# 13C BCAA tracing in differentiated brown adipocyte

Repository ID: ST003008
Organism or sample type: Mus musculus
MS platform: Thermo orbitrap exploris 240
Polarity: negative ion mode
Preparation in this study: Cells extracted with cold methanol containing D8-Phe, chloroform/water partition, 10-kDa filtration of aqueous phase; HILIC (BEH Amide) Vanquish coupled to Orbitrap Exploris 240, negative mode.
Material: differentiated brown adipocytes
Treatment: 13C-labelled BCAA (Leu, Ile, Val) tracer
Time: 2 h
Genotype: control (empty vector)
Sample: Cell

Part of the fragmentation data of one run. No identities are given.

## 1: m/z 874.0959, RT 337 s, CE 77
ions = [(124.007,1000),(249.022,639),(499.051,52),(374.036,26)]

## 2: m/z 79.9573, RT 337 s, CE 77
ions = [(79.957,1000)]

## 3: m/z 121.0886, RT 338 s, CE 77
ions = [(121.089,1000)]

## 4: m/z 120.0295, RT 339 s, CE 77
ions = [(76.040,1000),(75.036,977),(120.030,159),(79.957,123),(58.029,67),(57.026,65),(46.002,30),(59.014,30),(45.026,29),(60.017,26)]

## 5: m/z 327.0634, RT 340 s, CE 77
ions = [(124.007,1000),(79.957,376),(180.067,22)]

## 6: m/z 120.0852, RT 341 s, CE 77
ions = [(120.085,1000),(76.040,795),(75.036,770),(58.029,55),(57.026,47),(79.957,24),(46.002,19),(59.014,17)]

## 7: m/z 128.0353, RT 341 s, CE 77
ions = [(128.035,1000),(82.030,24)]

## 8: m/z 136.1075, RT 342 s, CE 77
ions = [(136.108,1000),(109.942,31),(75.009,24),(108.046,22),(66.010,21),(76.012,15)]

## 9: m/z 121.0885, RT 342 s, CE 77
ions = [(121.089,1000),(76.040,16)]

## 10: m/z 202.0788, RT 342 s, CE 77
ions = [(121.089,1000),(59.014,407),(137.941,34),(174.992,29),(108.054,27),(61.007,23),(191.157,23),(166.052,23),(161.899,22),(109.025,22)]

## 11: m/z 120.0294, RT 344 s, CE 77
ions = [(76.040,1000),(75.036,996),(120.030,159),(58.029,75),(57.026,59),(59.014,38),(60.017,31),(45.026,23)]

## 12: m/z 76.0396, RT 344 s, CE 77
ions = [(76.040,1000),(58.029,57),(51.981,7),(53.014,7)]

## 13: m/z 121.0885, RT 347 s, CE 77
ions = [(121.089,1000),(76.040,23)]

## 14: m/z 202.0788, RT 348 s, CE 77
ions = [(121.089,1000),(59.014,757),(61.989,48),(159.034,45),(174.992,42),(160.977,36)]

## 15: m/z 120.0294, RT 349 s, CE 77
ions = [(76.040,1000),(75.036,975),(120.029,127),(61.988,101),(58.029,73),(57.026,72),(45.026,23)]

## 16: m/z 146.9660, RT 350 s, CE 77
ions = [(61.988,1000),(45.993,26)]

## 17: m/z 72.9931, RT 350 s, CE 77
ions = [(72.993,1000),(44.998,191)]

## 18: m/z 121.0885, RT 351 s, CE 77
ions = [(121.089,1000),(76.040,20)]

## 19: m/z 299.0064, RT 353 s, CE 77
ions = [(217.003,1000),(59.014,975),(174.992,365),(201.026,92),(61.988,66),(121.089,38),(178.119,29),(90.971,27),(160.168,26),(132.981,26)]

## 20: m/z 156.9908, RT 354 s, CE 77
ions = [(59.014,1000)]

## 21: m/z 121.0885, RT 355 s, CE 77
ions = [(121.089,1000),(76.040,9)]

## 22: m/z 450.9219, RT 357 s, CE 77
ions = [(59.014,1000),(156.991,517)]

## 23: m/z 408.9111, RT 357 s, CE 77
ions = [(59.014,1000),(156.991,335)]

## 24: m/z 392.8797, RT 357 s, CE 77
ions = [(59.014,1000),(156.991,240)]

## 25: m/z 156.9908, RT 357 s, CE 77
ions = [(59.014,1000),(61.018,51)]

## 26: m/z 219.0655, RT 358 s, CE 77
ions = [(121.089,1000),(59.014,33)]

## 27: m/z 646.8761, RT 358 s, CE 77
ions = [(156.991,1000)]

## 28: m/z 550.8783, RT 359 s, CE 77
ions = [(156.991,1000),(59.014,975),(158.989,194)]

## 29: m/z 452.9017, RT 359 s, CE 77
ions = [(59.014,1000),(156.991,423),(158.989,105)]

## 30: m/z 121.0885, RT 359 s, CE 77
ions = [(121.089,1000),(78.967,7)]

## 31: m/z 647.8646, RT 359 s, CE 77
ions = [(156.991,1000),(158.989,131),(294.903,40),(132.982,23)]

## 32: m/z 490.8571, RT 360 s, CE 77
ions = [(59.014,1000),(156.991,392),(294.903,57)]

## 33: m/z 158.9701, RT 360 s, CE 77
ions = [(59.014,1000),(61.018,53)]

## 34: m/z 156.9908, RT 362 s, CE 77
ions = [(59.014,1000)]

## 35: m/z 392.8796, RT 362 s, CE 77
ions = [(59.014,1000),(156.991,193),(238.859,41),(236.861,33),(141.017,21)]

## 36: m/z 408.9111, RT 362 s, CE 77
ions = [(59.014,1000),(156.991,287),(355.847,30),(390.990,29),(173.807,26),(393.311,25),(92.905,25),(97.116,25),(52.970,24),(142.049,24)]

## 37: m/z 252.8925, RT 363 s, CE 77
ions = [(59.014,1000)]

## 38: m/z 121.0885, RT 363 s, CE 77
ions = [(121.089,1000),(76.040,16)]

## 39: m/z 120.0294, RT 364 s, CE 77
ions = [(76.040,1000),(75.036,841),(120.030,98),(58.029,72),(57.026,55),(61.988,44)]

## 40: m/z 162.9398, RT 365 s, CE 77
ions = [(61.988,1000),(118.993,734),(68.026,75),(72.993,39),(101.025,30),(45.993,30),(119.050,25),(154.166,24),(59.014,24),(66.010,23)]

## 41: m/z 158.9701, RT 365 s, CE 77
ions = [(59.014,1000),(114.920,46),(61.018,33),(99.009,30),(60.993,25),(71.014,24)]

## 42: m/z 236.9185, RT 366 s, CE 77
ions = [(59.014,1000),(72.970,193),(59.985,166),(130.939,105),(99.007,65),(116.929,60),(98.949,34),(95.986,33),(87.009,33),(194.982,25)]

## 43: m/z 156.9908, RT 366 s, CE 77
ions = [(59.014,1000)]

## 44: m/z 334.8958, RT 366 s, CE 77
ions = [(59.014,1000),(236.861,299),(72.970,69),(141.017,59),(59.985,54),(99.007,40),(236.919,38),(156.991,38),(130.939,21)]

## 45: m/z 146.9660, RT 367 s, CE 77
ions = [(61.988,1000),(45.993,43)]

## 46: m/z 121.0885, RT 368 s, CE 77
ions = [(121.089,1000),(76.040,18)]

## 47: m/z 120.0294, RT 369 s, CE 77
ions = [(76.040,1000),(75.036,962),(120.030,176),(61.988,133),(57.026,68),(79.957,44),(58.029,43),(62.953,42),(113.955,39)]

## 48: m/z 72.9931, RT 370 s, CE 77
ions = [(72.993,1000),(44.998,149)]

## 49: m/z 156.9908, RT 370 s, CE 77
ions = [(59.014,1000)]

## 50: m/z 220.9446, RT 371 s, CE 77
ions = [(59.014,1000),(56.996,123),(59.985,105),(99.006,68),(178.984,38),(161.046,36),(73.030,34),(72.970,27),(130.939,22),(114.965,22)]

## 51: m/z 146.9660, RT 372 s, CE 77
ions = [(61.988,1000),(45.993,32)]

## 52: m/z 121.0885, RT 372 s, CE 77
ions = [(121.089,1000),(76.040,35),(94.030,7)]

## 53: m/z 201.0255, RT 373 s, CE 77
ions = [(59.014,1000),(201.025,108),(157.036,54)]

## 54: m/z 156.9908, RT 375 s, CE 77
ions = [(59.014,1000),(112.922,28)]

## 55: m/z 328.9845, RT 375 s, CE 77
ions = [(59.014,1000),(141.017,756),(246.981,265),(164.978,47),(182.988,24)]

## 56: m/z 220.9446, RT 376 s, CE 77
ions = [(59.014,1000),(99.007,62),(59.985,50),(178.984,43),(56.996,43),(161.046,36),(122.967,20)]

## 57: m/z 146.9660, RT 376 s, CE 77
ions = [(61.988,1000),(45.993,35)]

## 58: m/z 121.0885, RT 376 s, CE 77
ions = [(121.089,1000),(76.040,26),(42.971,6)]

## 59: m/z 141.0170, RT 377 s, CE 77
ions = [(59.014,1000)]

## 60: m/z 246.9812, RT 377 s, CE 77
ions = [(59.014,1000),(141.017,405),(123.031,28),(164.978,27)]

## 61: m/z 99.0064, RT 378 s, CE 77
ions = [(59.014,1000),(99.009,44),(71.014,24),(99.006,21)]

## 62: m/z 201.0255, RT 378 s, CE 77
ions = [(59.014,1000),(201.025,118),(157.035,71),(159.015,37)]

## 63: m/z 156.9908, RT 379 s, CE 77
ions = [(59.014,1000),(112.922,55)]

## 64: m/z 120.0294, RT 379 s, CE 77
ions = [(79.957,1000),(76.040,327),(75.036,314),(120.029,47),(89.966,24)]

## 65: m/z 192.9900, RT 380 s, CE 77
ions = [(61.988,1000),(63.962,72),(148.940,59)]

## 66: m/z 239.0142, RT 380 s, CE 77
ions = [(63.962,1000),(108.012,991),(64.970,107),(194.964,90)]

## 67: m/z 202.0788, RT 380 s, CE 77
ions = [(61.988,1000),(59.014,856),(118.051,161),(56.962,76)]

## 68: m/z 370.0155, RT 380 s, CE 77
ions = [(108.012,1000),(63.962,714),(239.014,116),(194.964,116),(64.970,59),(61.988,22)]

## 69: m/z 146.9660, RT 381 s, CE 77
ions = [(61.988,1000),(45.993,37)]

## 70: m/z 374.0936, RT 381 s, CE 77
ions = [(61.988,1000)]

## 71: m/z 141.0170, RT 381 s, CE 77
ions = [(59.014,1000)]

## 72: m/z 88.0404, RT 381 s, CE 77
ions = [(88.040,1000)]

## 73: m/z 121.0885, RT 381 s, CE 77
ions = [(121.089,1000),(76.040,30),(79.957,13),(93.035,8),(81.953,7),(78.967,6),(55.013,5)]

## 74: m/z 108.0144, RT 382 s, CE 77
ions = [(65.958,1000),(41.999,100),(66.035,67),(66.966,64),(49.964,48),(69.088,45),(41.015,44)]

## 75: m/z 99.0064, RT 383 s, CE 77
ions = [(59.014,1000)]

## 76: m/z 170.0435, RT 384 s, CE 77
ions = [(88.040,1000),(59.014,68)]

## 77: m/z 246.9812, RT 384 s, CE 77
ions = [(59.014,1000),(141.017,390),(164.978,31)]

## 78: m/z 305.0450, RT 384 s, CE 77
ions = [(59.014,1000),(141.017,552)]

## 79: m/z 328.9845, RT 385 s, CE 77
ions = [(59.014,1000),(141.017,780),(246.981,333),(164.978,59),(182.989,25)]

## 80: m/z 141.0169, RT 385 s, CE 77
ions = [(59.014,1000)]

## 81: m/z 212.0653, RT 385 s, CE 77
ions = [(88.040,1000),(130.062,224)]

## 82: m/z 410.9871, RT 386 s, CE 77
ions = [(246.981,1000),(141.017,728),(59.014,708),(164.978,57),(182.989,20)]

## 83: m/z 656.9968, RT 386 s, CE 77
ions = [(246.981,1000),(328.984,775),(141.017,620),(270.943,84),(352.945,77),(434.948,70),(410.987,55),(164.978,52),(516.952,45),(598.955,26)]

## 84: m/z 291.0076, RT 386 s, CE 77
ions = [(59.014,1000),(127.001,799),(141.017,383)]

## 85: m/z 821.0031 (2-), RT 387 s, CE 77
ions = [(246.981,1000),(328.984,755),(410.987,576),(352.945,104),(434.948,74),(598.954,59),(680.957,56),(492.990,45),(270.942,30),(516.951,29),(762.960,29)]

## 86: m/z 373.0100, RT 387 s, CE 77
ions = [(127.001,1000),(59.014,801),(141.017,742)]

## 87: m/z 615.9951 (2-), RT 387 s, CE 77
ions = [(352.945,1000),(141.017,934),(434.948,747),(270.943,718),(516.951,540),(598.955,447),(246.981,257),(328.984,126),(188.939,110),(680.957,93),(247.985,68),(599.959,60),(204.971,60),(329.988,60)]

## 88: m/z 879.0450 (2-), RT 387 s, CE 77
ions = [(305.023,1000),(223.020,673),(387.026,394),(469.029,46)]

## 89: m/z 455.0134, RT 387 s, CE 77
ions = [(127.001,1000),(141.017,966),(59.014,797),(209.005,49),(223.020,27)]

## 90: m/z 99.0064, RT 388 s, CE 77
ions = [(59.014,1000),(99.006,25)]

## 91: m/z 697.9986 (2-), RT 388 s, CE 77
ions = [(352.945,1000),(598.955,615),(434.948,597),(270.942,529),(516.951,417),(680.958,341),(246.981,277),(328.984,159),(762.962,76),(329.988,76),(188.939,73),(247.985,72),(204.971,64),(599.959,59)]
